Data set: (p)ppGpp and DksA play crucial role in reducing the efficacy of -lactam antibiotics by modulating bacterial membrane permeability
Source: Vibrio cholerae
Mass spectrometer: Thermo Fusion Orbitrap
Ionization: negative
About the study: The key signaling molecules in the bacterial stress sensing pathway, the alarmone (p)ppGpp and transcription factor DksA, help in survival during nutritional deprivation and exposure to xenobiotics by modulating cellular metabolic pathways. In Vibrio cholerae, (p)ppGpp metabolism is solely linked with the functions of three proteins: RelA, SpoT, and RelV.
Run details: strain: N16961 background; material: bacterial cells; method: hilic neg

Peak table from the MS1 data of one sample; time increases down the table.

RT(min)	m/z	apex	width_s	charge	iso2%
1.41	117.0556	2.5e4	18	-	-
1.41	201.0255	2.4e4	18	-	-
1.41	374.2218	1.8e4	9	-	-
1.41	179.0381	1.6e4	41	-	-
1.41	487.3060	1.4e4	9	-	-
1.41	328.2244	1.3e4	11	-	-
1.41	134.8647	1.2e4	50	-	-
1.41	116.0715	8.4e3	39	-	-
1.41	164.0716	7.6e3	34	-	-
1.41	254.9680	6.4e3	14	-	-
1.41	123.9019	6.2e3	34	-	-
1.44	356.1036	5.2e4	14	-	-
1.44	157.9941	5.2e4	35	1	8
1.44	143.9155	4.8e4	11	-	-
1.44	134.0471	4.5e4	20	-	-
1.44	96.9696	2.9e4	21	-	-
1.44	234.9759	2.4e4	20	-	-
1.44	236.9713	8.6e3	21	-	-
1.44	152.8513	7.7e3	7	-	-
1.44	95.0249	7.5e3	21	-	-
1.44	218.9598	6.5e3	14	-	-
1.47	231.9504	3.8e4	9	-	-
1.47	296.0824	3.3e4	14	-	-
1.47	334.0562	3.1e4	25	-	-
1.47	342.0880	2.4e4	14	-	-
1.47	91.0035	1.5e4	32	-	-
1.47	171.9468	1.2e4	11	-	-
1.47	130.0872	1.0e4	32	-	-
1.47	234.1582	8.2e3	34	-	-
1.47	93.0344	6.8e3	23	-	-
1.47	240.7983	6.7e3	11	-	-
1.47	388.8176	6.4e3	9	-	-
1.47	192.9586	6.3e3	27	-	-
1.47	120.9287	6.2e3	9	-	-
1.47	188.9717	5.9e3	12	-	-
1.47	187.0098	5.8e3	14	-	-
1.47	340.2034	5.6e3	12	-	-
1.47	238.8011	5.5e3	11	-	-
1.50	162.0784	4.2e4	16	-	-
1.50	133.0505	3.9e4	14	-	-
